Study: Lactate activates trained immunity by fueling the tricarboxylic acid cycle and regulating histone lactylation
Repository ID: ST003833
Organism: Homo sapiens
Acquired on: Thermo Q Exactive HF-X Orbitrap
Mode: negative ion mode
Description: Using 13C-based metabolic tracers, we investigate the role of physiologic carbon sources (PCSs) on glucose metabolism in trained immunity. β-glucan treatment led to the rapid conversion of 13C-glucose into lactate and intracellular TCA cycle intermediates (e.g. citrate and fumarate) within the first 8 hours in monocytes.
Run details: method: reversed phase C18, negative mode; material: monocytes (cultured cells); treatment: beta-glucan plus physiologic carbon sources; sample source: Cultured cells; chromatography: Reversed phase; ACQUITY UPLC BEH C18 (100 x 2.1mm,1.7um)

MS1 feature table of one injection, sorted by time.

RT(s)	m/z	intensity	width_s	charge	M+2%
606	344.2804	4.6e4	3	-	-
606	149.8322	3.3e4	3	-	-
606	345.2833	2.0e4	3	-	-
606	409.2722	1.4e4	2	-	-
606	319.2276	1.2e4	6	-	-
607	667.3086	8.3e4	4	1	-
607	537.3185	3.2e4	2	-	-
607	435.2780	1.7e4	18	-	-
607	492.3088	1.5e4	4	-	-
607	592.3623	1.4e4	2	-	-
607	616.3634	1.1e5	3	-	-
607	459.2935	3.6e4	5	1	-
607	735.2975	2.3e4	4	-	-
607	708.5296	2.1e4	6	-	-
607	668.5758	1.9e4	6	1	-
607	377.3129	1.9e4	5	-	-
607	102.0197	1.9e4	5	-	-
607	199.0976	1.7e4	8	-	-
607	446.2240	1.6e4	5	-	-
607	313.2385	1.6e4	4	-	-
607	159.0664	1.5e4	4	-	-
607	746.4662	1.4e4	6	-	-
608	325.2747	1.2e5	3	1	-
608	682.5132	3.6e4	23	-	-
608	433.2721	3.1e4	3	-	-
608	683.5072	3.1e4	6	-	-
608	328.8419	1.9e4	5	-	-
608	599.5076	1.7e4	4	1	-
608	486.2553	1.6e4	4	-	-
608	689.5203	1.4e4	2	-	-
608	791.5449	1.3e4	9	-	-
608	167.9750	1.1e4	8	-	-
609	524.2985	2.5e5	4	1	-
609	82.3136	2.3e5	7	-	-
609	421.2722	1.4e5	3	1	-
609	82.3144	7.7e4	3	-	-
609	82.5644	5.6e4	3	-	-
609	608.3570	3.4e4	3	-	-
609	739.5023	2.9e4	3	1	-
609	754.5223	1.8e4	7	-	-
609	82.5652	1.7e4	2	-	-
609	88.0108	1.6e4	7	-	-
609	365.2248	1.6e4	3	-	-
609	472.2400	1.6e4	9	-	-
609	579.2914	1.5e4	3	-	-
609	633.4913	1.4e4	7	-	-
609	431.1923	1.0e4	7	-	-
609	330.0151	9.9e3	5	-	-
609	504.2701	1.0e5	3	1	-
609	675.5416	9.0e4	6	1	14
609	465.2229	7.9e4	7	1	-
609	109.0726	3.4e4	3	-	-
609	341.2481	3.0e4	3	-	-
609	617.3730	2.9e4	5	-	-
609	695.5265	2.6e4	10	1	-
609	842.5355	2.6e4	18	1	-
609	572.2586	2.4e4	2	-	-
609	429.1738	2.3e4	4	-	-
609	73.5046	2.2e4	6	-	-
609	846.5388	2.0e4	2	-	-
609	836.5853	1.7e4	3	-	-
609	533.2098	1.5e4	6	-	-
609	327.6050	1.5e4	7	-	-
609	330.9045	1.4e4	7	-	-
609	594.3414	1.3e4	5	-	-
609	131.0714	1.2e4	14	-	-
609	71.0138	1.2e4	8	-	-
610	94.3209	4.0e4	4	-	-
611	365.2464	2.7e4	3	-	-
611	407.2834	1.5e4	8	-	-
611	222.1579	1.4e4	19	-	-
612	375.2751	1.8e5	4	1	-
612	466.2934	8.6e4	3	1	-
612	504.3086	4.9e4	3	1	-
612	370.2961	4.9e4	4	1	-
612	975.7905	4.6e4	7	1	28
612	592.3227	3.1e4	4	-	-
612	421.2987	2.6e4	8	-	-
612	989.8051	1.5e4	4	1	-
612	329.2868	1.3e4	6	-	-
612	163.0613	1.1e4	16	-	-
612	220.9655	1.1e4	4	-	-
612	330.2644	3.3e4	5	-	-
612	285.2587	3.1e4	4	-	-
612	753.5197	3.0e4	7	-	-
612	681.4890	3.0e4	3	1	-
612	387.2067	1.9e4	5	-	-
612	414.2260	1.4e4	5	-	-
612	329.3556	1.4e4	6	-	-
612	360.2663	1.3e4	9	-	-
612	179.0350	1.2e4	58	-	-
612	156.9553	9.8e3	5	-	-
613	317.2487	6.8e4	4	1	-
613	329.2636	4.3e4	6	-	-
613	590.3459	1.4e4	2	-	-
613	407.2646	1.2e4	10	-	-
613	689.5574	1.0e4	6	-	-
613	554.3467	1.2e5	3	1	-
613	592.3619	6.6e4	4	1	-
613	447.2876	4.9e4	4	1	-
613	537.3187	2.9e4	4	-	-
613	342.2475	2.1e4	4	-	-
613	309.1705	1.0e4	9	-	-
614	373.2359	2.2e5	4	1	-
614	76.3135	1.1e5	4	-	-
614	651.5398	5.9e4	2	1	-
614	441.2232	4.7e4	2	-	-
614	76.3142	3.3e4	4	-	-
614	76.5643	2.2e4	2	-	-
614	351.2538	2.0e4	3	-	-
614	729.5183	1.8e4	2	-	-
614	438.2988	1.7e4	3	-	-
614	167.0562	1.5e4	13	-	-
614	509.2103	1.2e4	2	-	-
614	303.8007	1.1e4	7	-	-
614	129.9759	9.8e3	10	-	-
615	530.2854	7.8e4	4	1	-
615	951.7917	2.4e4	4	1	-
615	115.5766	2.0e4	3	-	-
615	313.0783	2.0e4	3	-	-
615	598.2736	1.9e4	3	-	-
615	165.0408	1.7e4	3	-	-
615	377.3137	3.6e4	5	-	-
615	116.9209	1.7e4	25	-	-
615	863.6036	1.6e4	10	-	-
615	95.9523	1.1e4	6	-	-
615	133.0507	9.8e3	14	-	-
616	94.3198	2.8e5	7	-	-
616	301.2383	1.9e5	4	1	-
616	381.2595	1.9e5	5	-	-
616	377.2841	1.5e5	7	1	-
616	311.1685	9.0e4	4	1	-
616	383.2566	7.1e4	5	1	-
616	391.2076	5.9e4	4	1	-
616	94.5705	5.4e4	10	-	-
616	355.1582	5.1e4	3	-	-
616	771.5201	4.9e4	7	1	-
616	122.9070	4.8e4	3	-	-
616	125.0010	4.7e4	4	-	-
616	451.2825	3.7e4	3	-	-
616	511.4727	3.7e4	3	-	-
616	303.7966	3.4e4	4	-	-
616	377.2484	2.8e4	6	-	-
616	371.2382	2.6e4	5	-	-
616	351.2901	2.4e4	4	-	-
616	377.2990	2.4e4	11	-	-
616	391.3034	2.3e4	11	-	-
616	442.1661	2.2e4	4	-	-
616	378.2922	2.0e4	10	-	-
616	154.9332	2.0e4	4	-	-
616	166.9696	1.9e4	4	-	-
616	391.3003	1.8e4	9	-	-
616	237.1086	1.7e4	19	-	-
616	340.2034	1.5e4	5	-	-
616	76.8435	1.5e4	3	-	-
616	615.5038	1.3e4	4	-	-
616	92.3119	1.1e4	3	-	-
616	165.0194	1.1e4	3	-	-
616	91.8135	1.0e4	12	-	-
617	323.2203	2.8e5	4	1	-
617	585.5098	9.7e4	3	1	-
617	325.1842	8.4e4	4	1	-
617	601.5230	7.7e4	4	1	-
617	406.3075	5.2e4	5	-	-
617	550.3501	3.9e4	4	1	-
617	231.9315	3.6e4	4	-	-
617	901.7742	3.2e4	3	1	-
617	171.0776	3.0e4	223	-	-
617	533.4541	2.6e4	3	-	-
617	187.9418	2.1e4	5	-	-
617	492.3087	1.9e4	3	-	-
617	156.0668	1.7e4	22	-	-
617	132.8680	1.7e4	14	-	-
617	186.9295	1.2e4	8	-	-
617	667.5331	7.1e4	3	-	-
617	770.5163	5.4e4	12	-	-
617	831.6618	5.1e4	28	-	-
617	526.3502	3.3e4	4	-	-
617	91.8126	3.0e4	5	-	-
617	459.1946	2.8e4	4	-	-
617	401.2905	2.7e4	4	-	-
617	316.9478	2.6e4	6	-	-
617	391.2615	1.7e4	2	-	-
617	371.2479	1.7e4	2	-	-
617	618.3774	1.5e4	4	-	-
617	625.5250	1.5e4	3	-	-
617	200.9892	1.2e4	4	-	-
617	705.5000	1.2e4	13	-	-
617	760.5313	1.2e4	14	-	-
617	378.2981	1.1e4	6	-	-
617	104.9539	9.9e3	10	-	-
618	377.2590	2.0e5	8	1	-
618	681.5107	7.2e4	23	-	-
618	248.9603	5.4e4	11	-	-
618	180.9731	5.1e4	12	-	-
618	363.2574	4.4e4	33	-	-
618	450.2989	3.4e4	3	-	-
618	548.2959	2.7e4	3	-	-
618	103.0037	2.5e4	17	-	-
618	369.2508	2.4e4	11	-	-
618	419.2565	2.2e4	3	-	-
618	263.1650	1.8e4	29	-	-
618	477.1970	1.5e4	10	-	-
618	941.7879	1.5e4	4	-	-
618	694.5407	1.5e4	8	-	-
618	243.1793	1.3e4	16	-	-
618	368.2626	1.2e4	4	-	-
618	73.2953	1.1e4	16	-	-
618	115.9208	1.4e5	6	-	-
618	71.0138	9.7e3	4	-	-
620	687.5414	1.3e5	4	1	13
620	423.2514	6.3e4	4	1	-
620	421.2986	3.3e4	4	-	-
620	88.8176	2.5e4	3	-	-
620	759.5276	1.7e4	14	-	-
620	464.3140	1.3e4	3	-	-
620	704.3389	1.1e4	2	-	-
620	636.3504	3.5e4	4	-	-
620	612.3533	1.8e4	8	-	-
620	707.5588	1.2e4	15	-	-
620	491.2381	1.1e4	2	-	-
621	233.1545	1.7e4	166	-	-
621	343.2641	1.6e4	2	-	-
621	465.2981	2.5e5	4	1	-
621	377.2312	4.4e4	6	-	-
621	377.3179	3.9e4	5	-	-
621	684.5105	1.6e4	14	-	-
621	147.0300	1.5e4	23	-	-
622	778.5634	5.8e4	14	1	-
622	371.2381	3.5e4	4	-	-
622	80.9996	3.2e4	4	-	-
622	421.2795	3.1e4	7	-	-
622	641.5192	2.2e4	4	-	-
622	411.2508	1.9e4	4	-	-
622	437.2757	1.7e4	4	-	-
622	165.0194	1.4e4	3	-	-
622	152.9864	1.3e4	4	-	-
622	126.9530	1.2e4	5	-	-
622	340.2034	1.2e4	5	-	-
622	472.2394	1.1e4	4	-	-
622	126.0197	1.0e4	5	-	-
622	279.9565	9.7e3	3	-	-
623	377.2592	2.4e5	6	-	-
623	563.5048	2.2e5	2	1	12
623	381.2595	2.2e5	4	1	38
623	751.5321	2.2e5	3	1	11
623	377.2613	2.1e5	4	-	-
623	627.5399	2.0e5	4	1	-
623	817.5049	1.8e5	3	1	16
623	377.2870	1.8e5	21	-	-
623	70.3140	1.6e5	4	-	-
623	325.1841	1.4e5	4	1	-
623	311.1684	1.4e5	4	1	-
623	417.2232	1.3e5	4	1	-
623	94.3206	1.2e5	8	-	-
623	96.9601	1.0e5	6	-	-
623	70.5642	9.5e4	4	-	-
623	280.9277	7.8e4	2	3	-
623	282.2426	7.4e4	3	-	-
623	582.5104	7.3e4	6	1	-
623	927.7892	7.0e4	3	1	-
623	832.6091	6.9e4	11	1	24
623	401.2904	6.2e4	3	-	-
623	376.9271	5.4e4	6	-	-
623	125.0008	5.4e4	4	-	-
623	585.4865	5.3e4	4	1	-
623	468.1813	4.5e4	4	-	-
623	376.7747	4.5e4	5	-	-
623	265.1479	4.5e4	4	-	-
623	166.9696	4.4e4	4	-	-
623	485.2100	4.2e4	4	-	-
623	447.2178	3.9e4	5	-	-
623	832.6644	3.8e4	15	-	-
623	391.2618	3.7e4	3	-	-
623	282.5551	3.5e4	4	-	-
623	862.5994	3.4e4	3	-	-
623	187.9419	3.4e4	4	-	-
623	91.8126	3.4e4	4	-	-
623	580.3636	3.3e4	4	2	-
623	471.2617	3.3e4	5	-	-
623	377.7743	3.2e4	4	-	-
623	279.9506	3.1e4	4	-	-
623	70.5648	2.9e4	4	-	-
623	815.5081	2.8e4	6	-	-
623	96.9696	2.6e4	4	-	-
623	395.2752	2.2e4	6	-	-
623	653.4746	2.1e4	2	-	-
623	705.5183	2.1e4	4	-	-
623	693.6250	2.1e4	6	-	-
623	83.0598	2.1e4	4	-	-
623	454.2732	1.9e4	5	-	-
623	881.5219	1.9e4	4	-	-
623	171.1028	1.9e4	167	-	-
623	339.2066	1.9e4	2	-	-
623	446.2242	1.9e4	4	-	-
623	618.3774	1.8e4	3	-	-
623	569.3370	1.8e4	5	-	-
623	882.5261	1.7e4	3	-	-
623	217.9523	1.7e4	4	-	-
623	157.0871	1.7e4	9	-	-
623	420.2832	1.7e4	3	-	-
623	493.3550	1.6e4	13	-	-
623	443.2413	1.5e4	12	-	-
623	151.0263	1.5e4	6	-	-
623	646.4278	1.5e4	4	-	-
623	143.0351	1.5e4	58	-	-
623	181.0507	1.5e4	7	-	-
623	115.0401	1.4e4	167	-	-
623	407.2648	1.4e4	7	-	-
623	451.2914	1.3e4	15	-	-
623	143.0714	1.3e4	12	-	-
623	166.0511	1.3e4	8	-	-
623	139.0072	1.2e4	4	-	-
623	110.0248	1.1e4	9	-	-
623	805.6264	1.1e4	4	-	-
623	166.9825	1.1e4	15	-	-
623	641.5557	1.1e4	2	-	-
623	168.9488	1.7e5	6	-	-
623	338.1972	1.4e5	160	-	-
623	122.9070	1.0e5	4	-	-
623	450.2986	8.1e4	3	-	-
623	459.2366	7.1e4	7	1	41
623	94.5707	6.2e4	4	-	-
623	381.1734	5.9e4	4	-	-
623	231.9315	5.1e4	4	-	-
623	297.1526	4.5e4	4	-	-
623	351.2902	4.5e4	3	-	-
623	377.2951	4.4e4	5	-	-
623	390.9061	4.1e4	6	1	-
623	421.2721	4.1e4	2	-	-
623	909.5524	3.6e4	7	1	-
623	506.3243	3.6e4	2	-	-
623	317.2254	3.3e4	2	-	-
623	94.9904	2.8e4	4	-	-
623	329.1525	2.5e4	3	-	-
623	467.2866	2.4e4	5	-	-
623	78.9590	2.2e4	4	-	-
623	269.1311	2.0e4	5	-	-
623	523.2369	2.0e4	5	-	-
623	484.2834	1.9e4	14	-	-
623	94.9808	1.9e4	4	-	-
623	471.2705	1.7e4	15	-	-
623	375.2938	1.4e4	25	-	-
623	125.0357	1.3e4	11	-	-
623	493.3648	1.3e4	12	-	-
623	180.0337	1.3e4	4	-	-
623	151.0514	1.1e4	20	-	-
623	94.8191	1.1e4	16	-	-
623	99.0085	9.7e3	7	-	-
624	128.0354	1.0e5	114	-	-
624	394.2627	6.2e4	6	1	-
624	161.0457	6.1e4	195	-	-
624	325.2747	4.1e4	4	-	-
624	102.9568	3.4e4	17	-	-
624	341.3059	3.1e4	3	-	-
624	154.9332	3.0e4	4	-	-
624	328.1684	2.4e4	7	-	-
624	135.0314	2.1e4	18	-	-
624	163.0248	1.8e4	4	-	-
624	167.0562	1.7e4	2	-	-
624	473.2524	1.4e4	7	-	-
624	104.0354	1.2e4	6	-	-
624	141.0195	1.2e4	12	-	-
624	481.3303	1.1e4	10	-	-
624	152.0354	1.0e4	29	-	-
624	177.0405	1.0e4	15	-	-
624	399.2514	2.1e5	4	1	-
624	677.5568	4.6e4	4	1	-
624	467.2388	4.2e4	3	-	-
624	977.8060	2.3e4	3	1	-
624	377.2273	2.0e4	9	-	-
625	82.8175	1.2e5	3	-	-
625	82.8183	3.8e4	3	-	-
625	83.0684	3.0e4	3	-	-
625	572.4816	2.6e4	7	-	-
625	831.5010	1.7e4	12	-	-
625	708.5293	1.6e4	3	-	-
625	491.3137	1.6e4	8	-	-
625	755.5354	1.4e4	3	-	-
625	145.0871	1.3e4	50	-	-
625	594.3781	1.1e4	5	-	-
625	187.1340	1.1e4	9	-	-
625	199.0976	1.1e4	149	-	-
625	696.5289	9.8e3	4	-	-
626	548.2957	2.0e5	3	1	-
626	120.0793	6.5e4	3	-	-
626	616.2855	4.0e4	3	1	-
626	391.3024	2.1e4	4	-	-
626	120.0807	1.9e4	2	-	-
626	625.4517	1.7e4	32	-	-
626	301.2173	1.4e4	6	-	-
626	746.4662	1.1e4	3	1	-
626	1003.6748	1.1e4	2	-	-
626	309.2795	9.8e3	4	-	-
627	269.2483	5.5e4	4	-	-
627	167.9750	1.2e4	10	-	-
628	377.2880	7.9e4	19	-	-
628	391.3034	1.7e4	6	-	-
628	707.5597	1.2e4	18	-	-
629	636.3507	1.4e5	4	1	9
